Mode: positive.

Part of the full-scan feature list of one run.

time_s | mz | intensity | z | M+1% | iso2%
916 | 618.595 | 3.9e1 | - | - | -
916 | 498.500 | 3.0e1 | - | - | -
916 | 532.472 | 2.4e1 | - | - | -
916 | 518.466 | 2.0e1 | - | - | -
917 | 140.993 | 8.9e1 | - | - | -
917 | 580.578 | 4.7e1 | - | - | -
917 | 496.481 | 3.6e1 | - | - | -
917 | 520.481 | 2.8e1 | - | - | -
917 | 506.470 | 2.7e1 | - | - | -
917 | 974.524 | 2.5e1 | - | - | -
917 | 567.557 | 2.5e1 | - | - | -
917 | 968.557 | 2.0e1 | - | - | -
917 | 594.591 | 5.9e1 | - | - | -
917 | 393.198 | 4.5e1 | - | - | -
917 | 588.540 | 3.7e1 | - | - | -
917 | 676.673 | 2.6e1 | - | - | -
918 | 830.498 | 6.9e1 | - | - | -
918 | 621.597 | 2.5e1 | - | - | -
918 | 967.558 | 2.5e1 | 1 | 92 | -
918 | 589.421 | 2.5e1 | - | - | -
918 | 672.619 | 2.5e1 | - | - | -
918 | 463.299 | 5.8e1 | - | - | -
918 | 634.615 | 4.1e1 | - | - | -
918 | 494.458 | 3.5e1 | - | - | -
918 | 265.248 | 3.5e1 | - | - | -
918 | 479.289 | 3.5e1 | - | - | -
918 | 509.278 | 2.9e1 | - | - | -
918 | 625.254 | 2.7e1 | - | - | -
918 | 537.518 | 2.5e1 | - | - | -
919 | 871.485 | 4.1e1 | - | - | -
919 | 646.625 | 3.6e1 | - | - | -
919 | 584.482 | 2.8e1 | - | - | -
919 | 509.490 | 2.6e1 | - | - | -
919 | 551.520 | 2.5e1 | - | - | -
919 | 700.669 | 2.2e1 | - | - | -
919 | 243.880 | 6.3e1 | - | - | -
919 | 566.563 | 5.0e1 | - | - | -
919 | 592.565 | 4.9e1 | - | - | -
919 | 871.501 | 4.7e1 | 1 | 46 | -
919 | 650.659 | 3.7e1 | - | - | -
